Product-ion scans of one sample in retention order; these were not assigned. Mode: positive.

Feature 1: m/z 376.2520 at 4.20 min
mz  Abundance
125.070  161
126.054  70
208.143  215
209.128  747
210.125  70
218.128  294
275.175  392
276.183  69
292.201  1000
293.188  516
294.189  134
302.185  959
303.189  149
358.248  102

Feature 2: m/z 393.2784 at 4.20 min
mz  Abundance
107.083  35
171.119  30
208.152  23
209.128  80
218.129  24
275.177  48
292.202  153
293.184  116
294.185  32
302.187  202
303.189  52
376.186  29
376.258  1000
377.260  265

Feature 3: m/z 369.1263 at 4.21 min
mz  Abundance
117.032  156
137.058  58
145.027  594
146.033  77
149.059  84
161.059  140
177.054  1000
178.058  92
219.067  43
221.059  65
225.092  100
253.085  187
254.093  59
285.112  106

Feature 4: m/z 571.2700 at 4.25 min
mz  Abundance
112.075  69
135.044  85
201.055  976
202.058  47
224.969  42
286.143  1000
287.147  165
339.221  54
490.019  60
531.282  41

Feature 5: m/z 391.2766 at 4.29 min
mz  Abundance
145.100  794
147.115  179
149.131  254
159.115  191
161.132  160
199.146  368
201.163  299
213.164  259
215.179  323
227.179  182
309.257  1000
310.261  233
337.252  258
355.263  502

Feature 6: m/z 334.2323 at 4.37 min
mz  Abundance
93.069  48
95.085  41
107.047  60
112.077  81
123.039  177
137.137  49
146.995  49
175.026  58
181.050  52
246.172  42
331.217  87
334.237  1000

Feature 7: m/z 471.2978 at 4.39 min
mz  Abundance
165.089  88
184.073  1000
185.073  106
196.059  89
197.061  44
285.235  54
351.991  41
359.028  41
427.210  42
428.217  45
433.239  70
445.216  59
445.239  90
446.231  56

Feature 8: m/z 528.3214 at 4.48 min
mz  Abundance
133.101  298
147.115  420
159.116  287
201.164  330
211.149  461
215.179  460
218.082  333
229.159  435
236.091  661
243.173  310
321.256  487
339.268  867
492.310  1000
493.315  364

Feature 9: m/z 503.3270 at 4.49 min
mz  Abundance
133.102  141
173.134  231
175.148  183
177.163  202
187.151  161
189.131  150
189.163  227
191.146  250
199.148  170
203.178  1000
204.182  155
207.138  220
411.324  227
421.308  132

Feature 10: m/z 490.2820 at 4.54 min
mz  Abundance
104.105  401
146.981  367
178.046  61
184.071  153
196.061  73
216.981  62
285.241  381
286.251  104
387.195  49
431.218  1000
432.218  248
433.214  41
450.295  45
490.287  59

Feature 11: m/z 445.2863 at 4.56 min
mz  Abundance
121.063  195
165.126  215
173.096  241
185.131  193
227.143  296
245.156  241
265.159  229
283.169  214
301.180  270
331.227  311
391.263  220
409.273  532
427.284  1000
428.288  292

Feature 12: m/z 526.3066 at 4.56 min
mz  Abundance
145.100  319
147.116  95
149.132  121
159.116  78
199.148  122
201.164  92
213.162  99
215.179  112
245.153  79
309.258  1000
310.261  297
337.253  265
355.263  370
373.275  86

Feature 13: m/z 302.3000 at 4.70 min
mz  Abundance
102.090  412
106.087  299
124.081  197
163.052  181
213.071  192
284.297  1000
285.288  275
296.977  183

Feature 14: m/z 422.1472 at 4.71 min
mz  Abundance
201.081  47
242.110  45
243.113  32
256.126  111
257.132  58
270.140  1000
271.144  201
282.140  75
284.154  317
285.158  50
342.164  79
343.167  32
344.176  146
345.185  44

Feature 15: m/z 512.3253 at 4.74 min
mz  Abundance
104.106  293
124.999  101
184.073  1000
185.078  78
186.079  25
258.110  35
494.318  23
494.348  24
512.332  100

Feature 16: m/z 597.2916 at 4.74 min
mz  Abundance
98.983  66
109.101  48
149.126  31
155.012  93
161.128  36
163.143  31
173.023  42
203.188  35
245.224  37
261.035  61
263.237  119
317.067  32
337.272  1000
338.278  188

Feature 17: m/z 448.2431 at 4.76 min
mz  Abundance
105.068  114
116.068  114
117.068  128
121.100  85
128.061  75
131.086  128
132.010  1000
143.084  90
145.099  152
192.033  134
388.227  223
389.237  72
402.247  198
403.252  71

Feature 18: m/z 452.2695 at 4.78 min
mz  Abundance
95.085  106
104.103  113
107.089  89
121.099  94
137.059  95
139.047  83
184.072  223
211.143  81
255.209  109
280.262  192
281.268  89
311.257  1000
312.260  117
357.284  157

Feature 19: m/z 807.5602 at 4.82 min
mz  Abundance
357.278  57
358.283  21
415.282  1000
416.285  246
417.290  36
433.292  102
434.294  20

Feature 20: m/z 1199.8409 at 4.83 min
mz  Abundance
415.282  1000
416.286  249
417.289  25
433.293  103
434.295  23
807.575  66
808.577  39

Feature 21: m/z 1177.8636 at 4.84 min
mz  Abundance
104.106  530
321.252  58
339.270  98
357.279  1000
358.281  408
375.287  171
377.263  77
393.314  57
457.236  72
494.326  135
516.308  128
541.255  61
586.768  55
785.555  65

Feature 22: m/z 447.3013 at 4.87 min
mz  Abundance
133.100  395
145.100  250
159.116  273
173.132  542
187.147  456
215.145  189
279.209  219
297.222  434
315.231  1000
316.235  241
411.291  820
412.293  209
429.300  672
430.305  241

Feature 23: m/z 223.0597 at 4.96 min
mz  Abundance
151.024  175
164.955  149
169.041  170
171.018  146
178.955  144
191.001  1000
192.004  348
192.999  143
196.973  173
207.032  988
208.032  400
209.013  825
210.015  296
211.004  176

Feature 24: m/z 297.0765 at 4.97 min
mz  Abundance
207.035  66
225.041  381
226.046  111
227.023  135
248.991  114
250.986  61
265.016  322
267.000  718
268.001  159
268.998  96
281.051  244
283.031  1000
284.031  339
285.024  135

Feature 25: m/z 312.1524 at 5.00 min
mz  Abundance
103.053  76
112.077  64
131.047  165
138.092  56
141.069  854
142.074  108
169.064  1000
170.068  137
197.060  385
199.075  198
200.077  75
225.043  146
227.071  465
228.073  56

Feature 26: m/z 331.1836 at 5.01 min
mz  Abundance
173.059  185
191.107  253
197.096  245
203.107  112
205.121  89
211.111  94
215.107  1000
216.109  128
217.122  97
225.127  339
229.122  154
243.137  240
267.174  359
285.184  483

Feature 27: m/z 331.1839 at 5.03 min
mz  Abundance
149.059  73
173.059  235
187.076  86
191.106  235
197.095  242
203.107  116
205.122  90
215.106  1000
216.110  142
225.127  312
229.123  169
243.137  235
267.174  292
285.185  376

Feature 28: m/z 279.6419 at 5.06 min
mz  Abundance
98.984  187
104.105  246
112.989  140
118.921  129
124.998  457
136.932  162
162.950  211
172.953  242
180.960  164
184.073  1000
190.962  247
198.968  233
216.977  321
240.101  408

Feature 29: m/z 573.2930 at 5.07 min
mz  Abundance
98.982  43
155.009  145
173.020  27
184.071  38
239.238  22
261.037  32
313.274  1000
314.277  208
315.283  28

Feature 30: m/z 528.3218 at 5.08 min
mz  Abundance
135.116  111
147.115  112
154.049  115
201.163  147
211.147  137
215.180  258
218.081  116
229.159  172
236.092  368
321.258  299
339.268  527
340.271  108
492.311  1000
493.314  335

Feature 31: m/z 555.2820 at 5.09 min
mz  Abundance
98.981  142
155.010  1000
184.071  196
215.174  81
240.099  82
257.189  69
295.146  68
313.274  230
343.196  57
493.317  74
546.226  59
547.236  69
552.315  68
553.321  53

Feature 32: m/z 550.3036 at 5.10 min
mz  Abundance
184.072  373
185.075  164
186.070  103
201.164  60
215.181  61
240.101  115
339.272  63
492.312  69
514.292  135
530.277  75
532.304  1000
533.307  354
534.315  55
548.277  100

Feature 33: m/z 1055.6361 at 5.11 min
mz  Abundance
104.106  132
184.074  209
339.270  51
492.314  1000
493.316  407
494.315  77
507.248  73
510.320  338
511.322  70
528.337  307
529.332  104
530.335  54
543.317  53
544.337  69

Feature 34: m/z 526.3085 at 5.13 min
mz  Abundance
136.039  176
147.117  182
161.129  184
177.128  187
187.147  167
213.163  210
215.179  320
229.158  233
236.091  576
321.259  243
337.255  311
339.268  668
492.310  1000
493.315  358

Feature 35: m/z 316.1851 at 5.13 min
mz  Abundance
105.069  96
107.084  58
109.099  87
135.042  1000
136.046  117
147.115  59
167.041  76
184.069  64
187.080  126
194.158  101
197.137  59
225.039  97
226.043  76
227.152  64

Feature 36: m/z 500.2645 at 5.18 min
mz  Abundance
120.961  82
176.990  74
195.003  237
228.975  64
337.275  285
338.279  78
361.273  176
377.262  81
439.224  211
457.232  1000
458.234  204
473.196  204
474.202  102
500.271  81

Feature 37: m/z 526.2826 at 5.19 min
mz  Abundance
91.051  169
93.066  171
105.068  214
107.084  150
119.085  185
131.083  207
145.100  123
161.131  143
173.020  121
354.277  320
385.275  1000
386.283  165
481.238  319
482.237  135

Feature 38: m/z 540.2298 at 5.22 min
mz  Abundance
86.096  30
104.105  322
146.981  186
184.073  119
216.979  25
319.194  26
337.206  38
337.273  171
439.220  29
473.197  69
483.249  1000
484.253  172
502.330  85
503.329  27

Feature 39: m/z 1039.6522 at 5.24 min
mz  Abundance
104.106  95
184.073  214
502.329  51
520.340  1000
521.343  255
522.346  43

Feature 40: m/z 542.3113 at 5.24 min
mz  Abundance
86.095  27
104.106  322
105.108  23
146.981  186
184.073  312
337.206  32
337.274  139
338.277  35
439.221  31
473.196  34
483.248  1000
484.251  253
485.254  38
502.328  36

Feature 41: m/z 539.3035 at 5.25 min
mz  Abundance
86.094  32
104.106  457
146.980  185
184.073  104
216.978  34
240.100  49
337.206  104
337.274  194
439.222  32
473.198  121
483.248  1000
484.252  56
502.328  116
503.332  36

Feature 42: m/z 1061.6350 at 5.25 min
mz  Abundance
104.105  384
105.108  21
184.073  167
483.248  402
484.252  104
502.329  36
520.340  451
521.344  100
534.354  41
539.315  28
542.322  1000
543.325  256
544.339  397
545.341  86

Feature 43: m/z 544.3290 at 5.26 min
mz  Abundance
86.095  21
104.106  185
124.999  48
146.981  32
184.073  1000
185.076  60
258.110  22
337.274  21
483.249  150
484.252  47
526.329  33

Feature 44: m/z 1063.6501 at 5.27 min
mz  Abundance
104.105  288
184.073  505
483.250  109
484.252  28
502.329  58
520.339  1000
521.344  260
522.346  44
526.328  50
542.321  228
543.326  78
544.339  914
545.342  253
546.347  47

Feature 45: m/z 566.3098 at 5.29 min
mz  Abundance
104.106  408
105.109  23
124.998  51
146.981  182
184.072  1000
185.077  37
361.272  32
383.257  27
463.223  24
507.248  736
508.251  221
509.252  38
550.328  25
566.318  49

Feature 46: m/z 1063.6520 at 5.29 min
mz  Abundance
104.105  335
184.073  633
185.076  39
483.245  57
502.331  72
520.340  962
521.344  232
522.348  43
526.333  60
542.324  147
543.328  63
544.339  1000
545.343  244
566.325  40

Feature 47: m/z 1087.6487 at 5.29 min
mz  Abundance
104.105  283
184.072  426
483.247  100
507.248  102
520.342  89
526.331  69
542.320  164
543.324  65
544.339  1000
545.344  264
546.344  48
566.324  150
567.328  50
568.336  63

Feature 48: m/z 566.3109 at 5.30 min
mz  Abundance
86.096  64
104.105  420
105.110  38
124.998  58
133.098  24
146.981  147
184.073  1000
343.198  23
361.274  69
463.222  34
507.248  696
508.252  182
509.250  40
550.326  26

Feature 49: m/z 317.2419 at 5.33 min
mz  Abundance
95.047  92
105.034  77
131.083  180
133.099  115
147.082  219
155.081  83
159.085  80
171.080  215
172.088  76
187.111  1000
197.137  78
199.114  191
206.126  98
213.130  163

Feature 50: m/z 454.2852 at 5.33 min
mz  Abundance
95.084  58
98.982  41
104.105  31
155.009  138
184.072  41
187.146  32
192.112  41
239.233  48
240.101  52
257.246  89
282.279  79
313.273  1000
314.276  150
337.202  35

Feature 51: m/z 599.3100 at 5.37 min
mz  Abundance
81.068  24
95.085  28
98.984  70
135.115  50
149.130  59
155.010  113
177.154  26
261.039  42
265.251  39
335.070  30
339.232  58
339.289  1000
340.293  217
341.297  28

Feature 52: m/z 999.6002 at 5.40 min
mz  Abundance
173.131  157
187.147  316
189.164  206
201.163  350
203.177  174
235.133  627
391.298  421
419.294  178
435.287  212
437.304  1000
438.309  259
453.299  215
455.318  239
481.294  278

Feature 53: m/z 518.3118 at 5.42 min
mz  Abundance
86.095  37
104.105  174
124.998  62
146.981  637
184.073  1000
185.075  52
239.234  36
240.099  56
257.248  52
313.274  772
314.276  138
459.248  341
460.249  85
502.327  34

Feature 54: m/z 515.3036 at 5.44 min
mz  Abundance
86.094  45
104.106  90
146.981  700
164.994  29
181.026  45
184.070  87
239.239  47
240.099  193
257.248  63
313.273  1000
314.274  79
322.960  38
459.247  381
478.261  36

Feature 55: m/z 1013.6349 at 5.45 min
mz  Abundance
104.106  106
146.981  112
184.074  549
185.078  44
313.272  63
459.250  377
460.248  78
496.343  175
497.342  46
518.322  1000
519.321  271
520.337  251
521.344  55
1013.647  84

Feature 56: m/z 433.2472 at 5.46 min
mz  Abundance
159.113  225
165.094  610
181.117  225
184.073  1000
198.967  260
240.095  255
240.172  187
279.107  200
305.179  182
331.223  704
332.234  260
355.226  187
373.235  772
431.236  212

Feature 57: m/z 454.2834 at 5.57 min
mz  Abundance
95.086  21
109.099  22
155.009  46
239.236  25
282.279  202
283.281  34
313.273  1000
314.276  208
315.279  21

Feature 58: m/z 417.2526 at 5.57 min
mz  Abundance
125.017  252
135.116  163
147.114  165
165.087  159
188.920  153
213.954  205
215.956  395
244.954  185
315.228  1000
316.229  228
321.151  193
325.155  148
339.229  153
349.230  185

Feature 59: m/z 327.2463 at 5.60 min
mz  Abundance
79.051  196
81.070  222
91.052  467
93.069  739
95.085  1000
105.068  334
107.084  678
109.099  554
119.083  196
121.101  446
133.099  152
135.042  156
135.115  278
147.117  178

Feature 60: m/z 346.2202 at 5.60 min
mz  Abundance
95.084  152
98.973  1000
116.984  311
134.994  212
153.005  97
158.999  100
265.147  336
283.156  299
284.296  198
287.171  101
305.179  241
307.156  366
323.190  311
325.169  137

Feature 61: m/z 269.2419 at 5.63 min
mz  Abundance
93.069  150
95.084  269
104.107  295
112.988  177
124.999  142
136.931  285
154.939  230
162.947  302
172.951  247
184.073  1000
190.962  467
198.968  339
216.979  563
228.976  270

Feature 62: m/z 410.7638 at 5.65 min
mz  Abundance
104.105  161
112.990  128
149.013  116
184.073  1000
190.964  97
216.976  149
228.977  237
240.098  157
267.164  357
285.171  90
307.192  85
313.202  102
331.214  140
332.220  126

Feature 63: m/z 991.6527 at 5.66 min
mz  Abundance
104.106  99
184.073  225
478.329  61
496.340  1000
497.343  283
498.345  39

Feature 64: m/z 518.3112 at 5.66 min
mz  Abundance
86.095  24
104.105  300
105.109  22
146.981  195
184.073  40
216.980  21
313.274  257
314.277  49
415.222  28
459.248  1000
460.252  225
461.254  32
478.329  42

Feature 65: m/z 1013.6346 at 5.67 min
mz  Abundance
104.105  333
184.073  23
459.248  342
460.251  71
496.340  54
510.357  41
515.314  26
515.815  22
518.321  1000
519.325  245
520.329  45
1011.156  27

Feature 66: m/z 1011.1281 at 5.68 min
mz  Abundance
104.106  424
105.108  22
184.074  22
459.248  439
460.251  61
478.330  24
496.340  55
510.356  49
515.316  47
515.815  22
518.321  1000
519.325  177
763.486  21
926.518  24

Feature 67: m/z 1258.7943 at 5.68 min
mz  Abundance
104.105  1000
459.248  158
496.341  325
510.355  221
515.314  88
518.322  783
519.324  147
762.983  102
763.482  106
1010.645  165
1011.149  186
1011.653  131
1013.658  170
1014.660  90

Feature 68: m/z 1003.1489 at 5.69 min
mz  Abundance
104.105  383
184.072  254
459.248  277
460.250  52
478.324  69
496.339  1000
497.345  235
498.353  37
510.358  71
518.321  813
519.325  250
520.325  50
991.671  55
992.672  45

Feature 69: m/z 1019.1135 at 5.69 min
mz  Abundance
104.105  422
184.073  436
459.247  114
460.253  100
461.252  47
478.330  109
496.340  1000
497.345  265
498.349  47
518.321  229
519.325  222
520.330  153
653.360  49
673.239  40

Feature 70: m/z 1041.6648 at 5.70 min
mz  Abundance
104.106  331
105.109  22
184.074  564
459.245  72
478.329  78
496.339  1000
497.345  215
498.346  31
518.319  150
519.324  49
528.345  60
546.355  906
547.358  256
548.362  55

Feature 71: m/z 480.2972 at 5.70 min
mz  Abundance
95.084  60
109.102  80
111.076  63
121.102  77
135.114  144
165.090  221
184.073  103
247.236  79
265.246  104
308.291  82
309.304  100
339.289  1000
340.290  463
341.292  81

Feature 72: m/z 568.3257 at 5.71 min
mz  Abundance
104.104  243
124.999  23
146.980  218
147.119  21
165.091  30
184.073  555
185.073  21
363.289  86
385.270  28
449.200  30
465.241  23
509.264  1000
510.269  294
511.281  59

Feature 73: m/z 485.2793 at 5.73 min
mz  Abundance
97.099  24
98.983  79
147.090  42
155.009  110
173.016  47
184.075  31
239.235  63
247.056  52
313.273  1000
314.277  246

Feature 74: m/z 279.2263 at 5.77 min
mz  Abundance
81.069  246
93.069  228
95.083  1000
105.067  93
107.084  203
109.100  379
119.084  63
121.100  178
125.003  85
131.083  128
135.115  151
147.117  115
173.131  125
184.071  173

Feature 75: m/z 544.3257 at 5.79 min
mz  Abundance
86.095  28
104.106  196
124.997  44
146.981  281
184.072  1000
185.075  57
258.109  22
339.290  230
340.295  46
485.266  115
486.267  36
528.346  26

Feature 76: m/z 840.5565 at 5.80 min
mz  Abundance
104.108  43
146.981  300
184.073  56
339.287  185
340.291  41
361.269  45
485.263  745
486.265  199
487.269  47
544.336  1000
545.340  226
546.347  54

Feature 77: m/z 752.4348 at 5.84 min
mz  Abundance
162.019  108
163.123  27
165.090  239
166.095  30
179.048  508
184.072  49
233.060  170
291.064  81
308.092  1000
309.090  108
310.085  42
343.224  35
427.360  62
455.332  37

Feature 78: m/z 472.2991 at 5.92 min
mz  Abundance
85.024  33
119.087  36
132.046  42
134.058  50
160.038  116
165.087  59
178.050  493
179.058  32
196.059  1000
197.066  131
354.246  38
372.249  60
412.278  45
472.303  235

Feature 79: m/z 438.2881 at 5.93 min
mz  Abundance
98.105  33
98.982  83
155.011  49
198.052  28
201.165  23
237.117  22
266.285  1000
267.287  253
284.295  231
285.301  60
339.218  29
364.262  96
420.296  33

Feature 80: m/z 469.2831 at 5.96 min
mz  Abundance
98.982  254
132.040  43
150.098  64
155.009  1000
159.117  47
172.998  49
178.045  49
191.136  44
196.067  102
199.117  41
201.162  42
229.048  108
327.283  46
449.285  52

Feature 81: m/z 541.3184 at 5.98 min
mz  Abundance
86.094  34
104.105  382
124.999  28
144.079  49
146.981  189
184.072  86
216.978  37
339.217  35
339.290  196
475.211  68
485.264  1000
486.267  52
504.343  138
505.349  38

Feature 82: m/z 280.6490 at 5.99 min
mz  Abundance
104.105  572
112.986  169
124.997  446
136.932  275
149.011  134
154.942  170
162.946  138
172.952  241
180.955  200
184.073  1000
190.962  556
198.968  333
216.978  772
228.978  255

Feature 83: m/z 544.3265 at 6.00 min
mz  Abundance
86.094  25
104.106  368
105.108  20
146.981  209
184.073  153
339.222  21
339.289  209
340.292  46
441.238  27
475.211  25
485.264  1000
486.268  264
487.269  37
504.345  37

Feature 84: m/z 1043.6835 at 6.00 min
mz  Abundance
104.105  95
184.073  209
504.344  42
522.356  1000
523.359  259
524.361  45

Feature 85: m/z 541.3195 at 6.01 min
mz  Abundance
104.105  468
144.080  35
146.981  160
184.073  86
216.980  39
240.098  49
339.224  46
339.289  219
475.215  73
485.264  1000
486.267  62
504.277  33
504.345  114
505.347  30

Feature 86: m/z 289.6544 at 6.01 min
mz  Abundance
104.107  283
124.999  295
181.026  333
184.072  850
188.925  243
212.943  190
214.940  1000
231.926  296
233.924  200
237.990  347
256.005  996
258.005  199
272.988  230
274.012  189

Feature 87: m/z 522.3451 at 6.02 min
mz  Abundance
86.095  24
104.106  171
124.999  55
184.073  1000
185.076  55
258.111  24
339.289  34
504.345  35

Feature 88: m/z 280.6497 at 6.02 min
mz  Abundance
86.094  175
104.106  566
112.990  147
124.999  179
136.930  196
154.941  213
162.946  146
172.952  255
180.956  170
184.073  1000
190.962  393
198.967  276
216.979  597
228.978  213

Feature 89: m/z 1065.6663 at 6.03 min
mz  Abundance
104.106  362
184.071  33
485.264  425
486.269  98
522.356  90
536.372  48
544.338  1000
545.342  240
546.347  52

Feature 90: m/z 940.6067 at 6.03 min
mz  Abundance
104.105  271
485.263  634
486.269  155
487.273  30
522.354  46
544.337  1000
545.340  314
546.343  61

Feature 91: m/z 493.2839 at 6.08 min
mz  Abundance
98.982  67
104.105  156
109.097  41
121.098  56
155.009  117
156.046  38
157.056  39
163.145  40
165.097  41
176.986  52
184.073  1000
313.269  149
339.285  128
340.288  53

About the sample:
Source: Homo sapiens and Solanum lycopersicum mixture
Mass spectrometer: maXis
Extract: 70/30 methanol/water, SPE Oasis HLB
Material: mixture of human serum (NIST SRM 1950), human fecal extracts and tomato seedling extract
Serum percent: 75
Dataset: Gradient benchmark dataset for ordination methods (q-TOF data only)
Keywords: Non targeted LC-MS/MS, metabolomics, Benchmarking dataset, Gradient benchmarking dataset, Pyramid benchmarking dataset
